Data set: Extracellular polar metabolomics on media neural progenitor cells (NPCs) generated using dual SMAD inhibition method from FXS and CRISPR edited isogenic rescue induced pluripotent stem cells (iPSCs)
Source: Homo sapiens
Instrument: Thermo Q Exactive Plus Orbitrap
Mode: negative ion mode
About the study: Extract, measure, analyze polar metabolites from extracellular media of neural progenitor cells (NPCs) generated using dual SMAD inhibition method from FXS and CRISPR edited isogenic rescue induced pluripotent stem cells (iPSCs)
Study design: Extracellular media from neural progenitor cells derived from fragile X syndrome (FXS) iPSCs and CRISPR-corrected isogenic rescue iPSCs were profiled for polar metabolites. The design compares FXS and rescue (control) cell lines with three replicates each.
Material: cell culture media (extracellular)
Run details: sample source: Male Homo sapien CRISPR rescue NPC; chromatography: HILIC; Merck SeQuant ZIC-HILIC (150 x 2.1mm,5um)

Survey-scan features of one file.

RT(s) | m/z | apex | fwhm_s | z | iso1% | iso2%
526 | 152.046 | 2.1e5 | 11 | - | - | -
526 | 169.051 | 1.9e5 | 6 | - | - | -
526 | 174.066 | 1.9e5 | 32 | - | - | -
526 | 199.062 | 1.9e5 | 10 | - | - | -
526 | 135.055 | 1.8e5 | 42 | - | - | -
526 | 226.073 | 1.8e5 | 3 | - | - | -
526 | 243.100 | 1.7e5 | 4 | - | - | -
526 | 162.077 | 1.6e5 | 11 | - | - | -
526 | 239.105 | 1.5e5 | 3 | - | - | -
526 | 241.084 | 1.5e5 | 3 | - | - | -
526 | 96.055 | 1.4e5 | 19 | - | - | -
526 | 177.040 | 1.3e5 | 39 | - | - | -
526 | 223.073 | 1.2e5 | 3 | - | - | -
526 | 257.116 | 1.2e5 | 4 | - | - | -
526 | 269.116 | 1.1e5 | 4 | - | - | -
526 | 224.094 | 1.1e5 | 4 | - | - | -
526 | 259.095 | 9.8e4 | 4 | - | - | -
526 | 234.099 | 9.7e4 | 4 | - | - | -
526 | 246.099 | 9.6e4 | 4 | - | - | -
526 | 227.068 | 9.1e4 | 4 | - | - | -
526 | 153.066 | 8.7e4 | 6 | - | - | -
526 | 138.019 | 8.4e4 | 11 | - | - | -
526 | 239.068 | 8.3e4 | 4 | - | - | -
526 | 137.071 | 8.0e4 | 17 | - | - | -
526 | 93.045 | 7.9e4 | 6 | - | - | -
526 | 181.050 | 7.6e4 | 10 | - | - | -
526 | 256.084 | 7.4e4 | 4 | - | - | -
526 | 187.097 | 7.3e4 | 10 | - | - | -
526 | 249.089 | 7.1e4 | 4 | - | - | -
526 | 229.072 | 7.1e4 | 6 | - | - | -
526 | 254.104 | 7.0e4 | 4 | - | - | -
526 | 323.047 | 6.9e4 | 9 | - | - | -
526 | 231.088 | 6.9e4 | 4 | - | - | -
526 | 268.095 | 6.9e4 | 4 | - | - | -
526 | 222.078 | 6.7e4 | 9 | - | - | -
526 | 278.116 | 6.6e4 | 4 | - | - | -
526 | 240.100 | 6.5e4 | 4 | - | - | -
526 | 224.068 | 6.5e4 | 6 | - | - | -
526 | 231.100 | 6.1e4 | 7 | - | - | -
526 | 242.068 | 6.1e4 | 36 | - | - | -
526 | 273.111 | 5.9e4 | 4 | - | - | -
526 | 108.995 | 5.6e4 | 9 | - | - | -
528 | 301.065 | 2.1e5 | 9 | 1 | 15 | -
528 | 474.147 | 1.1e5 | 16 | 1 | 19 | -
528 | 352.997 | 7.5e4 | 10 | - | - | -
528 | 150.041 | 7.1e4 | 23 | - | - | -
529 | 133.050 | 5.1e5 | 17 | - | - | -
529 | 120.065 | 4.5e5 | 149 | - | - | -
529 | 126.019 | 7.8e4 | 11 | - | - | -
529 | 309.032 | 7.5e4 | 9 | - | - | -
529 | 131.090 | 5.8e4 | 11 | - | - | -
529 | 287.050 | 3.6e5 | 8 | 1 | 13 | -
529 | 461.951 | 1.5e5 | 11 | 1 | 24 | 15
531 | 154.011 | 3.6e5 | 13 | - | - | -
531 | 383.973 | 3.6e5 | 12 | 1 | 16 | 13
531 | 71.012 | 2.7e5 | 53 | - | - | -
531 | 305.996 | 1.5e5 | 9 | - | - | -
531 | 109.028 | 1.0e5 | 106 | - | - | -
531 | 168.066 | 8.5e4 | 14 | - | - | -
531 | 79.956 | 8.1e4 | 9 | - | - | -
531 | 287.038 | 6.0e4 | 8 | - | - | -
532 | 91.029 | 6.9e5 | 7 | - | - | -
532 | 132.024 | 2.0e5 | 13 | - | - | -
532 | 138.030 | 1.4e5 | 23 | - | - | -
532 | 138.019 | 9.4e4 | 29 | - | - | -
532 | 209.934 | 8.8e4 | 17 | - | - | -
532 | 138.055 | 7.0e4 | 34 | - | - | -
532 | 194.004 | 6.8e4 | 10 | - | - | -
532 | 363.984 | 4.2e5 | 17 | 1 | 14 | 12
533 | 80.964 | 5.5e5 | 17 | - | - | -
533 | 192.013 | 1.3e5 | 19 | - | - | -
533 | 118.003 | 1.0e5 | 11 | - | - | -
533 | 204.088 | 9.0e4 | 9 | - | - | -
533 | 187.987 | 8.9e4 | 7 | - | - | -
533 | 158.035 | 8.3e4 | 6 | - | - | -
533 | 94.970 | 8.1e4 | 10 | - | - | -
533 | 92.974 | 6.9e4 | 39 | - | - | -
533 | 158.126 | 5.9e4 | 20 | - | - | -
533 | 442.961 | 5.8e4 | 19 | - | - | -
535 | 94.976 | 2.7e5 | 9 | - | - | -
535 | 146.027 | 1.8e5 | 20 | - | - | -
535 | 175.953 | 6.5e4 | 7 | - | - | -
535 | 441.961 | 2.6e5 | 17 | - | - | -
536 | 519.938 | 7.2e4 | 17 | - | - | -
538 | 93.033 | 5.5e5 | 17 | - | - | -
538 | 95.012 | 8.8e4 | 6 | - | - | -
538 | 132.867 | 6.7e4 | 7 | - | - | -
538 | 96.044 | 6.4e4 | 12 | - | - | -
538 | 102.026 | 6.3e4 | 6 | - | - | -
539 | 94.991 | 1.7e5 | 4 | - | - | -
539 | 123.901 | 1.1e5 | 97 | - | - | -
539 | 249.985 | 7.7e4 | 12 | - | - | -
539 | 308.099 | 6.7e4 | 11 | - | - | -
539 | 94.986 | 5.6e4 | 9 | - | - | -
541 | 135.970 | 2.1e5 | 139 | - | - | -
541 | 146.054 | 1.0e5 | 27 | - | - | -
541 | 178.061 | 1.0e5 | 10 | - | - | -
541 | 199.073 | 9.5e4 | 7 | - | - | -
541 | 108.032 | 8.1e4 | 6 | - | - | -
541 | 155.045 | 7.6e4 | 17 | - | - | -
